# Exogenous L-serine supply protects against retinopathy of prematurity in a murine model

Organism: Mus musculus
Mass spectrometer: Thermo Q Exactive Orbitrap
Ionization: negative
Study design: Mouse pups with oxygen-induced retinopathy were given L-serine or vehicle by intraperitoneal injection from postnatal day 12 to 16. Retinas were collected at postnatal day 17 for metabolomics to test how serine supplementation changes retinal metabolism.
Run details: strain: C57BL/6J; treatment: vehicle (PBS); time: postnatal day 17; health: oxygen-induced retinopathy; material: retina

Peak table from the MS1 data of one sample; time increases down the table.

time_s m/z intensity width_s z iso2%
1364 198.8636 1.5e4 224 - -
1365 265.1467 1.4e4 6 - -
1365 205.8312 1.3e4 66 - -
1368 94.9623 3.5e4 10 - -
1375 94.9954 2.5e4 4 - -
1375 137.0261 2.0e4 178 - -
1375 154.9139 1.6e4 11 - -
1384 131.0348 1.4e4 19 - -
1386 94.9963 3.3e4 15 - -
1389 156.9420 2.3e4 59 - -
1389 194.9384 1.5e4 26 - -
1394 94.9958 3.9e4 15 - -
1396 117.9273 1.6e4 85 - -
1398 159.1124 4.9e4 25 1 -
1398 145.0505 1.5e4 11 - -
1401 95.9843 5.4e4 15 - -
1401 265.1467 1.4e4 7 - -
1404 94.9963 3.2e4 10 - -
1412 145.0505 1.5e4 12 - -
1413 360.8260 1.4e4 85 - -
1413 212.8334 1.2e4 202 - -
1418 120.0189 3.3e4 139 - -
1420 119.0388 1.3e4 82 - -
1426 94.9958 4.1e4 6 - -
1431 95.9843 3.8e4 26 - -
1433 121.0280 1.3e4 89 - -
1433 118.9923 1.2e4 26 - -
1434 131.0348 2.3e4 46 - -
1434 82.0397 1.4e4 14 - -
1437 94.9962 4.0e4 12 - -
1440 156.9426 3.4e4 48 - -
1441 94.9621 4.1e4 17 - -
1441 178.9823 2.7e4 69 - -
1441 254.8735 1.4e4 129 - -
1447 156.9424 3.6e4 15 - -
1451 94.9956 3.7e4 17 - -
1452 172.9981 1.7e4 31 - -
1456 94.9627 4.3e4 46 - -
1458 120.0189 3.6e4 61 - -
1459 156.9424 3.8e4 17 - -
